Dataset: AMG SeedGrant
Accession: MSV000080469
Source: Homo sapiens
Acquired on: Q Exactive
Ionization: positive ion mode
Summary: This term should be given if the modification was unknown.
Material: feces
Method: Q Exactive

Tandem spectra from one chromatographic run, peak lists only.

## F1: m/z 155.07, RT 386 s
MZ, norm. int.
95.0496, 100
155.0701, 44
127.0754, 24
125.0598, 11
97.0652, 10
113.9640, 9
131.9742, 4
123.0443, 4
112.0522, 4
81.0340, 3

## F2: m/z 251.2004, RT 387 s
MZ, norm. int.
125.0962, 100
251.2003, 54
109.1014, 25
121.1012, 25
233.1896, 25
95.0859, 23
81.0704, 22
135.1167, 20
107.0858, 19
205.1949, 18

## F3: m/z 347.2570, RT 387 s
MZ, norm. int.
347.2577, 100
329.2470, 37
255.2103, 30
311.2361, 17
161.1321, 12
283.2414, 10
273.2205, 10
175.1481, 8
81.0704, 7
173.1325, 6

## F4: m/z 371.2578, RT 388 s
MZ, norm. int.
121.0649, 100
335.2363, 22
353.2469, 22
371.2574, 20
147.0802, 20
219.1741, 11
161.0960, 11
201.1634, 9
249.1843, 7
135.0805, 6

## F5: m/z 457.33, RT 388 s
MZ, norm. int.
411.3250, 100
439.3203, 100
393.3149, 74
457.3355, 44
191.1429, 41
165.0909, 34
187.1479, 30
189.1635, 29
205.1586, 25
381.3147, 23

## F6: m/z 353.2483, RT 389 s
MZ, norm. int.
353.2467, 100
335.2360, 57
121.0649, 31
147.0802, 25
173.0960, 16
201.1637, 14
175.1484, 12
95.0859, 12
233.1894, 10
149.1323, 10

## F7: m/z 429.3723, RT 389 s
MZ, norm. int.
189.1272, 100
149.0960, 82
411.3605, 21
175.1116, 15
203.1428, 14
411.2863, 9
269.1895, 8
393.2773, 5
355.3001, 4
81.0704, 4

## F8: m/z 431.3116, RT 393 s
MZ, norm. int.
413.3008, 100
326.2684, 94
145.0606, 65
106.0502, 40
298.2736, 36
395.2911, 21
431.3115, 19
280.2630, 18
163.0711, 12
271.2051, 7

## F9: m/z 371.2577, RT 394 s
MZ, norm. int.
371.2576, 100
121.0649, 63
353.2469, 18
335.2364, 16
235.1688, 12
147.0803, 10
219.1741, 8
161.0959, 7
97.0651, 5
201.1635, 5

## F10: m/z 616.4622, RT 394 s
MZ, norm. int.
89.0602, 100
133.0859, 88
616.4625, 63
599.4355, 42
177.1120, 35
459.2791, 23
85.1017, 18
221.1379, 10
87.0445, 8
273.2420, 8

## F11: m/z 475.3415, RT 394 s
MZ, norm. int.
165.0909, 100
439.3202, 77
457.3305, 38
205.1221, 31
203.1065, 16
411.3292, 14
421.3092, 12
191.1064, 7
217.1220, 5
149.1323, 5

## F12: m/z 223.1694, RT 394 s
MZ, norm. int.
95.0859, 100
223.1690, 85
81.0704, 83
163.1479, 70
109.1014, 52
205.1589, 44
187.1480, 38
121.1014, 37
107.0857, 33
93.0703, 29

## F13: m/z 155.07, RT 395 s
MZ, norm. int.
95.0495, 100
155.0701, 44
127.0754, 25
125.0597, 12
97.0651, 10
113.9639, 9
123.0442, 5
112.0520, 4
131.9742, 4
81.0340, 3

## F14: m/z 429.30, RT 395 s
MZ, norm. int.
429.2992, 100
149.0960, 75
189.1272, 67
269.1898, 23
411.2872, 21
411.3647, 14
97.0651, 10
353.2468, 10
203.1425, 10
175.1117, 9

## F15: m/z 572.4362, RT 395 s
MZ, norm. int.
89.0602, 100
133.0859, 91
555.4095, 58
572.4364, 56
415.2533, 38
177.1120, 37
85.1017, 17
221.1381, 12
273.2418, 8
141.1636, 7

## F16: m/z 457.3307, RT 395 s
MZ, norm. int.
165.0909, 100
439.3199, 56
205.1221, 26
457.3315, 19
203.1064, 17
421.3091, 11
411.3306, 10
191.1064, 8
177.0908, 6
149.1324, 5

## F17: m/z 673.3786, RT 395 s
MZ, norm. int.
673.3760, 100
381.2605, 18
315.1044, 12
527.3184, 8
503.2452, 6
253.1946, 3
211.1301, 3
357.1874, 2
313.2157, 2
333.1147, 1

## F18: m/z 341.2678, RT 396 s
MZ, norm. int.
153.1273, 100
171.1377, 54
135.1168, 36
97.0651, 7
107.0858, 6
83.0860, 6
95.0859, 5
93.0703, 5
81.0704, 5
111.1171, 3

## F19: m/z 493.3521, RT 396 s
MZ, norm. int.
165.0909, 100
439.3198, 100
457.3305, 86
205.1221, 28
475.3415, 17
203.1063, 15
411.3302, 14
421.3102, 13
191.1067, 6
305.2469, 6

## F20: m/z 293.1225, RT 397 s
MZ, norm. int.
85.0289, 100
129.0546, 58
153.0545, 29
239.0910, 27
111.0443, 27
147.0650, 25
293.1227, 25
275.1120, 23
171.0650, 18
201.0756, 14

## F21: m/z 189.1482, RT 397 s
MZ, norm. int.
135.1168, 100
153.1273, 51
97.0652, 34
107.0858, 34
95.0859, 28
93.0703, 27
81.0704, 19
111.1171, 19
83.0860, 18
109.1014, 15

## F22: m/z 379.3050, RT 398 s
MZ, norm. int.
89.0601, 100
239.1485, 95
133.0858, 90
177.1119, 17
85.1016, 16
379.3040, 15
151.0963, 8
195.1226, 7
107.0705, 3
141.1635, 3

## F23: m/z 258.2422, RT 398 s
MZ, norm. int.
258.2424, 100
230.2475, 49
240.2318, 19
212.2370, 3

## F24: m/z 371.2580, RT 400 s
MZ, norm. int.
121.0649, 100
371.2587, 56
353.2466, 28
335.2364, 24
147.0803, 16
219.1740, 10
161.0959, 10
201.1633, 9
135.0803, 6
97.0652, 6

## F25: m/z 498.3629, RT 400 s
MZ, norm. int.
103.0393, 100
481.3363, 58
498.3630, 53
89.0602, 49
341.1802, 35
133.0859, 31
103.0757, 27
229.2160, 24
85.1017, 22
147.0650, 18

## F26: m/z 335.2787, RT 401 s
MZ, norm. int.
89.0602, 100
195.1226, 92
133.0859, 56
335.2785, 41
85.1017, 20
177.1121, 16
151.0964, 9
107.0706, 9
229.2159, 5
141.1635, 2

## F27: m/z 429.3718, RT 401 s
MZ, norm. int.
189.1273, 100
149.0960, 67
411.3634, 21
203.1429, 10
175.1116, 9
411.2855, 9
429.3719, 9
269.1900, 9
355.2981, 5
353.2503, 4

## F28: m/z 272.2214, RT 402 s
MZ, norm. int.
244.2268, 100
226.2162, 68
272.2222, 23
198.2214, 16
254.2111, 10
76.0399, 5
212.2004, 3
97.1016, 2

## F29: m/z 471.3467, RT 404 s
MZ, norm. int.
453.3359, 100
425.3409, 83
407.3305, 73
471.3475, 46
205.1585, 45
219.1741, 40
395.3306, 25
201.1635, 24
187.1480, 21
189.1636, 17

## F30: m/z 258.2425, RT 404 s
MZ, norm. int.
230.2475, 100
258.2424, 97
240.2318, 38
212.2371, 3

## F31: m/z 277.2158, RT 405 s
MZ, norm. int.
277.2159, 100
179.1429, 71
135.1168, 41
121.1013, 29
93.0703, 26
107.0858, 22
99.0808, 21
81.0704, 20
95.0859, 16
149.1325, 15

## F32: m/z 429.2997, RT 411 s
MZ, norm. int.
429.2993, 100
269.1895, 82
411.2887, 48
353.2468, 20
97.0651, 10
173.1322, 6
393.2781, 5
113.0599, 5
299.2361, 3
251.1790, 3

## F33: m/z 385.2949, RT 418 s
MZ, norm. int.
153.1273, 100
171.1378, 72
135.1168, 52
137.1324, 47
161.1324, 30
179.1429, 28
95.0860, 24
81.0704, 20
205.1950, 13
109.1015, 12

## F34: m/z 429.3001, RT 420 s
MZ, norm. int.
429.2987, 100
269.1896, 71
411.2883, 47
353.2471, 20
97.0652, 9
166.0859, 6
113.0599, 5
393.2768, 5
173.1324, 4
121.0650, 4

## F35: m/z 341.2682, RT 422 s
MZ, norm. int.
153.1272, 100
171.1377, 57
135.1167, 35
323.2731, 9
97.0651, 7
83.0860, 6
107.0857, 6
95.0859, 5
81.0704, 4
93.0703, 4

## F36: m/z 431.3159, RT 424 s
MZ, norm. int.
271.2051, 100
413.3038, 63
431.3147, 62
355.2625, 15
253.1946, 12
287.2007, 7
113.0599, 4
395.2924, 4
269.1883, 4
161.1320, 3

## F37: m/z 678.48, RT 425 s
MZ, norm. int.
678.4778, 100
133.0859, 84
89.0602, 81
661.4513, 57
291.2313, 43
177.1120, 32
247.2053, 22
87.0445, 20
85.1016, 14
131.0702, 13

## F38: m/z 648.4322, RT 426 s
MZ, norm. int.
648.4308, 100
103.0393, 72
87.0445, 34
291.2313, 31
89.0602, 20
631.4046, 20
131.0703, 18
133.0859, 18
175.0964, 16
147.0651, 13

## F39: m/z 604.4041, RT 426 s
MZ, norm. int.
604.4047, 100
103.0393, 92
87.0445, 47
291.2314, 37
133.0859, 28
587.3778, 26
89.0602, 25
175.0964, 25
131.0702, 24
461.2382, 19

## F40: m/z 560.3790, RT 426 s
MZ, norm. int.
560.3793, 100
103.0393, 93
87.0445, 52
417.2110, 43
131.0702, 40
89.0602, 39
291.2316, 34
175.0963, 31
133.0859, 31
543.3530, 27

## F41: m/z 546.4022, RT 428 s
MZ, norm. int.
529.3728, 100
133.0859, 72
89.0602, 70
546.3998, 52
291.2314, 43
403.2321, 39
177.1120, 27
165.0909, 24
247.2052, 22
121.0649, 19

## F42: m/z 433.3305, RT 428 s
MZ, norm. int.
273.2208, 100
433.3308, 69
415.3204, 60
255.2103, 26
357.2784, 10
113.0599, 3
147.1167, 3
161.1322, 2
397.3116, 2

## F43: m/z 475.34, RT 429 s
MZ, norm. int.
165.0909, 100
439.3198, 81
457.3303, 42
205.1221, 29
203.1062, 16
411.3290, 16
421.3092, 12
191.1063, 7
217.1222, 5
149.1323, 5

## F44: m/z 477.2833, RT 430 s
MZ, norm. int.
477.2816, 100
165.0909, 18
459.3424, 10
441.3330, 6
98.9846, 6
449.1649, 5
454.1705, 4
431.1542, 4
472.1812, 2
289.2515, 1

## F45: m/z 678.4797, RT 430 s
MZ, norm. int.
678.4781, 100
89.0602, 93
133.0859, 92
661.4517, 60
291.2314, 43
177.1119, 38
87.0445, 22
247.2054, 21
165.0909, 14
335.2574, 13

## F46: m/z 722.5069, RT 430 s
MZ, norm. int.
722.5040, 100
89.0602, 83
133.0859, 81
705.4775, 46
291.2314, 33
177.1121, 32
87.0445, 23
247.2054, 16
131.0704, 14
85.1017, 12

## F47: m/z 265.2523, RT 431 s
MZ, norm. int.
265.2522, 100
247.2417, 46
95.0859, 19
135.1168, 16
97.1015, 15
121.1012, 14
81.0704, 13
83.0860, 13
109.1015, 13
149.1324, 13

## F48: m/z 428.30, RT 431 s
MZ, norm. int.
285.1328, 100
221.1169, 58
87.0445, 41
239.1275, 30
103.0393, 22
153.0908, 20
165.0908, 18
428.2995, 15
85.1017, 11
135.0804, 11

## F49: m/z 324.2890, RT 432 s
MZ, norm. int.
265.2521, 100
247.2416, 73
283.2627, 55
149.1323, 23
135.1167, 23
85.1016, 23
97.1015, 19
163.1480, 19
95.0859, 19
139.1116, 19

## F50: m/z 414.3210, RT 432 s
MZ, norm. int.
271.1536, 100
397.2944, 31
165.0909, 18
89.0602, 15
121.0649, 15
133.0859, 11
209.1170, 6
85.1017, 6
177.1120, 4
291.2312, 3

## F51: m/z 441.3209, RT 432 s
MZ, norm. int.
165.0909, 100
315.1797, 73
133.0859, 46
89.0602, 43
121.0649, 27
441.3234, 20
209.1171, 14
291.2313, 14
85.1017, 11
289.2516, 10

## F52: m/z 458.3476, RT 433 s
MZ, norm. int.
315.1797, 100
441.3205, 80
133.0859, 35
89.0602, 31
165.0909, 25
121.0649, 20
209.1170, 13
291.2314, 11
458.3473, 11
85.1017, 8

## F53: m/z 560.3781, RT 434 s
MZ, norm. int.
560.3796, 100
103.0393, 89
417.2111, 50
87.0445, 46
131.0703, 43
89.0601, 38
133.0860, 32
303.2316, 32
543.3529, 30
175.0966, 29

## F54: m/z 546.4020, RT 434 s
MZ, norm. int.
529.3729, 100
133.0859, 68
89.0602, 63
546.4001, 47
403.2321, 38
291.2315, 38
177.1121, 26
165.0909, 21
247.2054, 17
121.0649, 15

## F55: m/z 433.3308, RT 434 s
MZ, norm. int.
273.2209, 100
433.3306, 79
415.3203, 65
255.2104, 47
357.2781, 10
397.3101, 3
161.1322, 3
271.2052, 3
143.1064, 3
85.0653, 3

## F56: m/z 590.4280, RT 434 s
MZ, norm. int.
573.3992, 100
133.0859, 95
89.0602, 92
590.4263, 77
291.2312, 54
177.1119, 39
447.2585, 27
165.0909, 23
247.2053, 20
121.0649, 17

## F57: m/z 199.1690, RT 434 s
MZ, norm. int.
163.1480, 100
83.0860, 50
97.1015, 43
181.1585, 37
107.0858, 30
81.0704, 26
121.1012, 25
97.0652, 21
95.0859, 20
111.0806, 15

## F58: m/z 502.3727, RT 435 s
MZ, norm. int.
485.3466, 100
359.2057, 68
89.0601, 57
133.0859, 55
291.2312, 31
165.0908, 27
502.3743, 22
177.1120, 20
121.0649, 20
247.2051, 14

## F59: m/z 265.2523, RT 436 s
MZ, norm. int.
265.2522, 100
247.2417, 49
95.0860, 18
97.1016, 15
135.1167, 15
83.0860, 13
109.1014, 13
121.1014, 12
81.0704, 11
149.1327, 10

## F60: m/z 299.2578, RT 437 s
MZ, norm. int.
299.2576, 100
97.1016, 39
83.0860, 29
263.2368, 26
95.0859, 24
109.1014, 19
111.1171, 19
245.2258, 19
81.0704, 17
281.2468, 17

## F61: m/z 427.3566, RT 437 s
MZ, norm. int.
165.0909, 100
427.3570, 20
205.1222, 16
81.0704, 3
123.1169, 3
95.0860, 3
109.1018, 2
149.1329, 2
137.1324, 2
179.1067, 2

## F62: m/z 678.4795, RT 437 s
MZ, norm. int.
133.0858, 100
89.0601, 97
678.4786, 86
661.4516, 57
177.1119, 45
291.2311, 38
87.0444, 25
247.2054, 17
85.1017, 15
131.0704, 15

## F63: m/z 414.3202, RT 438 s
MZ, norm. int.
271.1536, 100
397.2944, 33
165.0909, 20
89.0601, 18
121.0649, 17
132.1019, 16
133.0860, 13
396.3465, 11
86.0969, 8
209.1167, 7

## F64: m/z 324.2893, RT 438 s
MZ, norm. int.
265.2523, 100
324.2896, 88
247.2418, 64
283.2629, 63
95.0860, 22
85.1016, 22
149.1325, 19
97.1014, 18
135.1169, 18
83.0861, 17

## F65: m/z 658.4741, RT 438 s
MZ, norm. int.
658.4728, 100
103.0393, 95
89.0601, 52
133.0858, 31
641.4469, 23
257.2470, 20
147.0650, 15
85.1017, 15
227.2000, 14
177.1118, 14

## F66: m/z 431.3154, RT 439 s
MZ, norm. int.
271.2052, 100
413.3044, 59
431.3150, 48
355.2626, 12
253.1947, 11
113.0599, 5
161.1323, 5
395.2932, 3
85.0653, 3

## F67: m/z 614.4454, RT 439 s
MZ, norm. int.
103.0393, 100
614.4462, 88
89.0602, 51
133.0858, 33
597.4188, 32
257.2472, 23
85.1017, 17
147.0651, 17
173.1534, 16
177.1119, 16

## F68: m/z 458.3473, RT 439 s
MZ, norm. int.
315.1797, 100
441.3207, 79
133.0859, 43
89.0602, 30
165.0909, 27
121.0648, 25
291.2315, 15
209.1174, 14
177.1124, 10
85.1017, 9

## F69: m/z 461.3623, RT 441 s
MZ, norm. int.
165.0909, 100
443.3527, 40
425.3425, 13
205.1223, 11
81.0705, 8
149.0961, 7
95.0860, 7
109.1014, 6
177.0909, 5
163.1117, 5

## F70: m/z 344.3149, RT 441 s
MZ, norm. int.
326.3047, 100
344.3154, 15
266.2834, 14
308.2940, 10
284.2947, 10
327.2014, 8
95.0860, 3
121.0649, 3
76.0399, 2
270.1932, 2

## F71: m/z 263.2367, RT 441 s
MZ, norm. int.
263.2365, 100
245.2260, 55
95.0860, 18
81.0704, 15
109.1014, 15
123.1169, 11
121.1012, 9
133.1010, 9
135.1169, 8
161.1320, 8

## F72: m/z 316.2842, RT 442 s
MZ, norm. int.
299.2576, 100
263.2365, 14
141.1273, 11
245.2258, 10
97.1015, 10
281.2470, 9
111.1170, 7
83.0860, 6
253.2524, 5
81.0704, 5

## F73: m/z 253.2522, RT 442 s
MZ, norm. int.
141.1273, 100
253.2522, 86
81.0704, 46
123.1170, 44
109.1014, 36
95.0859, 35
97.1016, 25
83.0860, 18
235.2416, 17
111.1169, 12

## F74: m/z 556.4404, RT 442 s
MZ, norm. int.
89.0602, 100
133.0859, 85
539.4148, 71
538.5184, 45
556.4413, 42
177.1121, 42
257.2475, 20
85.1017, 17
371.2267, 15
301.2732, 13

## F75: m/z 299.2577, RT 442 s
MZ, norm. int.
299.2575, 100
141.1272, 48
245.2261, 41
263.2364, 40
97.1015, 35
83.0860, 29
111.1170, 26
81.0704, 25
253.2519, 24
123.1169, 22

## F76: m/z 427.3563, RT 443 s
MZ, norm. int.
165.0909, 100
427.3561, 17
205.1220, 13
409.3474, 4
95.0859, 4
109.1014, 3
137.1321, 3
177.1637, 2
81.0704, 2

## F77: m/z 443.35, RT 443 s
MZ, norm. int.
165.0909, 100
443.3478, 40
425.3409, 25
205.1223, 9
109.1013, 7
81.0703, 6
177.0909, 6
95.0858, 6
191.1066, 6
151.0753, 5

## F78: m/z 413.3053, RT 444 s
MZ, norm. int.
121.0649, 100
395.2930, 35
413.3041, 34
135.1167, 26
367.2991, 26
269.1896, 24
147.0803, 22
233.2260, 17
271.2053, 15
161.0959, 12

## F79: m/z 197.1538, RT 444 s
MZ, norm. int.
137.1324, 100
95.0859, 57
81.0704, 54
161.1322, 46
179.1427, 32
135.1170, 22
119.0857, 19
133.1011, 13
93.0702, 11
197.1524, 9

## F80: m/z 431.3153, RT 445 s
MZ, norm. int.
271.2051, 100
413.3042, 63
431.3152, 51
355.2626, 13
253.1947, 10
161.1323, 4
113.0600, 3
395.2927, 3

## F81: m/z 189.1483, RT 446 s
MZ, norm. int.
135.1167, 100
153.1272, 42
97.0652, 33
107.0858, 32
93.0703, 27
95.0859, 26
111.1170, 18
81.0704, 17
83.0860, 15
109.1014, 15

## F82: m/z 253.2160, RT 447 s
MZ, norm. int.
235.2053, 100
217.1948, 98
97.1016, 44
95.0860, 38
83.0861, 34
253.2160, 34
111.1170, 32
81.0704, 30
109.1014, 26
123.1170, 26

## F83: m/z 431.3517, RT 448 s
MZ, norm. int.
271.2053, 100
151.0752, 82
413.3013, 57
221.1169, 15
355.2625, 13
191.1065, 11
253.1948, 9
203.1065, 8
217.1221, 8
177.0908, 8

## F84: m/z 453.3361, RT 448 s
MZ, norm. int.
425.3409, 100
453.3395, 67
221.1535, 50
203.1788, 30
407.3308, 29
435.3239, 18
329.2460, 18
189.1637, 17
191.1792, 15
95.0859, 14

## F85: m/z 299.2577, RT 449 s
MZ, norm. int.
299.2574, 100
263.2369, 75
97.1016, 71
245.2258, 67
83.0861, 52
95.0859, 43
141.1273, 41
111.1171, 39
81.0704, 38
109.1014, 31

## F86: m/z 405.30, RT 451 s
MZ, norm. int.
151.0752, 100
191.1064, 28
387.2886, 27
205.1220, 7
405.3009, 4
177.0908, 3
175.1112, 3
369.2784, 2

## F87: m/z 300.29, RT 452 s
MZ, norm. int.
300.2893, 100
283.2628, 21
258.2786, 15
282.2787, 8
264.2401, 7
246.2295, 7
95.0859, 6
97.1015, 5
81.0704, 4
83.0860, 4

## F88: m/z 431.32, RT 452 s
MZ, norm. int.
271.2050, 100
413.3017, 69
151.0751, 65
355.2627, 14
221.1171, 12
253.1946, 11
269.1895, 10
191.1065, 10
205.1220, 7
177.0910, 7

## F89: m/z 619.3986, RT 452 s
MZ, norm. int.
147.0439, 100
409.3463, 33
455.3512, 32
437.3410, 25
203.1793, 19
165.0546, 16
89.0601, 12
189.1634, 10
247.1689, 9
201.1635, 9

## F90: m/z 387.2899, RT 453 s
MZ, norm. int.
191.1064, 100
387.2886, 63
205.1221, 24
175.1116, 22
151.0751, 19
177.0907, 13
189.1274, 10
369.2776, 10
139.0748, 4
153.1271, 3

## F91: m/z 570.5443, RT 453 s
MZ, norm. int.
552.5345, 100
570.5440, 51
284.2940, 23
534.5247, 18
89.0601, 17
133.0860, 14
227.1997, 11
266.2839, 8
177.1120, 6
103.0392, 5

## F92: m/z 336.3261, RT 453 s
MZ, norm. int.
336.3268, 100
319.2999, 91
301.2895, 54
95.0859, 34
151.0966, 22
81.0704, 21
109.1012, 21
83.0862, 21
123.1171, 9
97.1018, 9

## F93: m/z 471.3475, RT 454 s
MZ, norm. int.
425.3407, 100
471.3495, 88
407.3305, 51
453.3368, 35
203.1793, 35
187.1475, 28
219.1741, 24
435.3240, 23
201.1636, 22
175.1485, 21

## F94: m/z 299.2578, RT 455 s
MZ, norm. int.
299.2582, 100
263.2366, 87
245.2261, 78
97.1015, 76
83.0861, 54
111.1170, 47
81.0704, 44
95.0858, 39
109.1015, 35
123.1169, 32

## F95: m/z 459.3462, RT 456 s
MZ, norm. int.
165.0909, 100
441.3343, 27
89.0600, 21
95.0859, 16
109.1015, 13
81.0705, 12
205.1220, 12
97.1015, 7
123.1173, 6
83.0860, 6

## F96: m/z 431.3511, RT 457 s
MZ, norm. int.
271.2050, 100
151.0752, 74
413.3016, 69
191.1064, 19
205.1220, 15
221.1173, 13
177.0906, 12
253.1940, 12
355.2606, 12
217.1222, 9

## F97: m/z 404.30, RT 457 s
MZ, norm. int.
327.2525, 100
207.2105, 97
95.0860, 67
109.1013, 65
267.2315, 60
306.2788, 51
123.1170, 48
81.0704, 44
137.1323, 40
151.1482, 37

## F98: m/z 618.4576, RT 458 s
MZ, norm. int.
89.0602, 100
133.0859, 95
618.4547, 56
291.2324, 41
87.0446, 39
601.4293, 37
361.3087, 32
247.2046, 30
177.1124, 29
85.1016, 25

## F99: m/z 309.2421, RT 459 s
MZ, norm. int.
277.2157, 100
179.1429, 89
99.0808, 27
309.2422, 26
135.1169, 24
121.1014, 18
81.0704, 12
95.0858, 11
149.1326, 10
93.0702, 9

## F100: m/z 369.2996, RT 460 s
MZ, norm. int.
153.1272, 100
171.1378, 65
181.1584, 65
135.1167, 44
199.1689, 37
163.1477, 35
83.0859, 22
81.0705, 15
95.0860, 14
97.1015, 13

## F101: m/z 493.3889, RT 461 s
MZ, norm. int.
493.3875, 100
475.3793, 42
95.0859, 27
439.3567, 21
457.3654, 18
137.0960, 15
155.1064, 14
165.0908, 14
345.2815, 11
251.1992, 8

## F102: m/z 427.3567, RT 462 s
MZ, norm. int.
165.0909, 100
427.3572, 79
203.1063, 19
409.3490, 9
191.1068, 6
205.1223, 6
81.0704, 5
97.1017, 5
189.0911, 5
177.0910, 4

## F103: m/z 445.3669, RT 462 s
MZ, norm. int.
165.0909, 100
149.0960, 28
427.3577, 20
177.0907, 6
203.1064, 6
189.1274, 6
445.3692, 4
191.1063, 3
221.1166, 2

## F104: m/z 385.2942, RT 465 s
MZ, norm. int.
153.1272, 100
171.1377, 71
137.1324, 55
135.1167, 48
161.1323, 34
179.1428, 32
95.0859, 25
81.0704, 20
155.1428, 16
97.0651, 9

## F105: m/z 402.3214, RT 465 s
MZ, norm. int.
171.1378, 100
153.1273, 78
137.1324, 72
179.1427, 66
161.1323, 46
135.1167, 32
189.1482, 24
197.1534, 19
95.0859, 19
81.0704, 17

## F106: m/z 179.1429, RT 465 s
MZ, norm. int.
179.1427, 100
161.1322, 67
95.0860, 25
119.0855, 19
81.0703, 18
135.1168, 18
93.0703, 15
105.0701, 13
133.1009, 13
121.1010, 10

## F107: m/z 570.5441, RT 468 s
MZ, norm. int.
552.5344, 100
570.5450, 55
284.2944, 16
534.5244, 14
266.2831, 10
89.0602, 8
133.0860, 8
227.1998, 6
109.1014, 4
302.3067, 3

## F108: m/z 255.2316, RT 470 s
MZ, norm. int.
219.2105, 100
237.2209, 57
149.1323, 44
135.1168, 43
83.0861, 42
97.1015, 38
163.1480, 33
121.1013, 30
139.1117, 30
95.0859, 29

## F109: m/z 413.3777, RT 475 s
MZ, norm. int.
189.1272, 100
149.0960, 78
413.3832, 19
175.1116, 7
203.1431, 6
151.0754, 5
165.0913, 3
205.1219, 2
233.2265, 2

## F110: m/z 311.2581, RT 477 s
MZ, norm. int.
279.2316, 100
183.1378, 45
141.1274, 31
81.0704, 21
251.2369, 18
95.0860, 15
311.2593, 15
121.1013, 14
261.2215, 14
109.1016, 13

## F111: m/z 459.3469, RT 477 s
MZ, norm. int.
165.0909, 100
441.3354, 40
459.3464, 28
413.3408, 26
205.1221, 18
423.3240, 7
203.1066, 7
177.0907, 7
191.1064, 6
149.0960, 6

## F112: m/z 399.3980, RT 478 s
MZ, norm. int.
399.3980, 100
95.0859, 32
109.1014, 29
149.1324, 28
81.0704, 21
135.1168, 21
163.1479, 20
123.1169, 19
177.1636, 16
203.1792, 16

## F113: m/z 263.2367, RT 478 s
MZ, norm. int.
263.2365, 100
245.2260, 52
95.0859, 24
81.0704, 20
109.1014, 20
123.1168, 13
133.1011, 9
161.1322, 9
121.1012, 9
149.1324, 9

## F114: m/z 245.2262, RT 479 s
MZ, norm. int.
245.2261, 100
149.1323, 18
161.1323, 14
135.1168, 13
175.1479, 12
133.1012, 12
121.1013, 12
165.0909, 12
147.1167, 12
163.1479, 11

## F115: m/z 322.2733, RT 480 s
MZ, norm. int.
263.2365, 100
245.2260, 59
281.2470, 56
97.1015, 44
83.0860, 31
111.1170, 29
322.2735, 26
95.0859, 16
125.1325, 15
109.1013, 13

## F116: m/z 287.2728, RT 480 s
MZ, norm. int.
287.2724, 100
177.1636, 48
163.1479, 46
149.1324, 45
95.0859, 43
135.1168, 36
81.0704, 35
109.1014, 33
123.1168, 33
191.1792, 28

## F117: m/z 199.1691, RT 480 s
MZ, norm. int.
163.1480, 100
83.0860, 50
181.1585, 41
97.1016, 37
107.0858, 36
81.0704, 30
121.1013, 25
95.0859, 21
125.0962, 20
97.0652, 19

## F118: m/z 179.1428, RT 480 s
MZ, norm. int.
179.1428, 100
81.0704, 65
161.1323, 62
95.0859, 54
109.1014, 37
123.1169, 23
119.0856, 17
135.1167, 16
133.1012, 14
105.0702, 10
